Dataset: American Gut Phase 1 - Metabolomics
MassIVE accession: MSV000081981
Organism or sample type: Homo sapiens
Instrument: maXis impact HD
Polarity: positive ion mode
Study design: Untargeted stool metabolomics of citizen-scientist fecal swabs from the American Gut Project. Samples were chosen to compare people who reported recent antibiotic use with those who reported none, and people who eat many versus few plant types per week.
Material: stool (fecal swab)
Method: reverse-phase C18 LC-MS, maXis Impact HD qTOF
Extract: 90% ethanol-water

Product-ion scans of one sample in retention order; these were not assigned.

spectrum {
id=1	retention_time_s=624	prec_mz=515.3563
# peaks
(109.1005, 5),
(161.1185, 4),
(189.1597, 3),
(201.0340, 4),
(281.0180, 6),
(317.1237, 3),
(327.1962, 6),
(333.1463, 5),
(383.9118, 7),
(411.2811, 4),
(469.3104, 12),
(470.3075, 5),
(471.3305, 5),
(479.3186, 5),
(512.3898, 5),
(512.5037, 17),
(513.3216, 5),
(515.3536, 100)
}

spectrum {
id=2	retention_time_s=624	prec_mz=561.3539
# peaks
(87.0556, 7),
(124.0843, 4),
(233.1648, 6),
(256.2553, 6),
(310.3118, 10),
(427.2764, 8),
(457.2788, 5),
(473.9229, 5),
(479.3346, 9),
(493.2106, 5),
(499.1780, 7),
(515.3238, 13),
(544.5063, 5),
(558.3604, 8),
(558.4172, 10),
(559.0541, 5),
(559.3828, 100),
(559.5170, 16)
}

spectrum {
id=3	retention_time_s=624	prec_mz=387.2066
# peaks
(90.9747, 36),
(107.9657, 28),
(176.9725, 42),
(223.0201, 38),
(307.8069, 25),
(341.1999, 59),
(342.1911, 16),
(343.0156, 19),
(343.1028, 16),
(371.2334, 27),
(385.2558, 100),
(385.2862, 80)
}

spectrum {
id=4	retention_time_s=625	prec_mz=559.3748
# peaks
(87.0266, 7),
(203.1097, 5),
(285.1253, 4),
(319.1788, 5),
(334.2692, 5),
(344.4029, 5),
(449.0656, 5),
(457.2742, 12),
(469.3152, 6),
(473.2668, 4),
(504.7922, 5),
(522.9883, 6),
(543.4130, 5),
(556.5543, 7),
(557.3677, 13),
(557.4321, 8),
(557.5737, 5),
(559.3818, 100)
}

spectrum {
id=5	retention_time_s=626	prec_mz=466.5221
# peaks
(133.0860, 92),
(179.1792, 62),
(183.0981, 62),
(215.0657, 51),
(224.9006, 54),
(225.8044, 62),
(239.1605, 70),
(261.0580, 62),
(290.9240, 43),
(318.2429, 100),
(321.1490, 57),
(421.3793, 86),
(429.1370, 49),
(434.8545, 68),
(464.3075, 62)
}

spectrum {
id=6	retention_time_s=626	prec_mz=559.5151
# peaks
(87.0433, 22),
(175.1403, 7),
(189.0485, 7),
(226.9469, 7),
(319.0845, 11),
(423.2438, 7),
(458.2756, 6),
(469.3120, 8),
(498.2080, 10),
(513.3784, 6),
(515.3182, 13),
(515.6915, 11),
(517.3331, 8),
(519.2618, 28),
(521.7228, 6),
(556.3525, 12),
(556.3975, 12),
(559.5215, 100)
}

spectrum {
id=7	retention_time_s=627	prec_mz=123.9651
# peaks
(122.9646, 3),
(123.9630, 82),
(124.0257, 5),
(124.0858, 100)
}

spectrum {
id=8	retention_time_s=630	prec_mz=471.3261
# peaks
(87.0397, 4),
(155.1191, 5),
(162.9805, 3),
(175.0920, 5),
(206.2003, 3),
(251.2275, 4),
(271.3159, 4),
(331.0301, 3),
(341.0789, 5),
(353.1593, 5),
(397.4395, 4),
(404.9682, 4),
(426.2888, 3),
(427.2987, 5),
(451.3660, 4),
(467.5202, 3),
(468.4288, 4),
(471.3298, 100)
}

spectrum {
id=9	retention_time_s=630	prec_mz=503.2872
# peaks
(320.0016, 8),
(368.9941, 3),
(399.2415, 3),
(418.9900, 3),
(437.1913, 3),
(457.2807, 17),
(458.2548, 4),
(487.2906, 4),
(500.3329, 7),
(500.3664, 4),
(501.1920, 4),
(501.3324, 14),
(501.3676, 12),
(503.2822, 100)
}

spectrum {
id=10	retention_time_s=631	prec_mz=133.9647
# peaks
(92.9321, 4),
(123.9631, 100)
}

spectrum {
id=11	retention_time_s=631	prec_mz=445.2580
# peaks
(149.0196, 28),
(172.1165, 23),
(287.1447, 24),
(399.2330, 100),
(400.4671, 26),
(441.2370, 29),
(443.2730, 84),
(443.3084, 91)
}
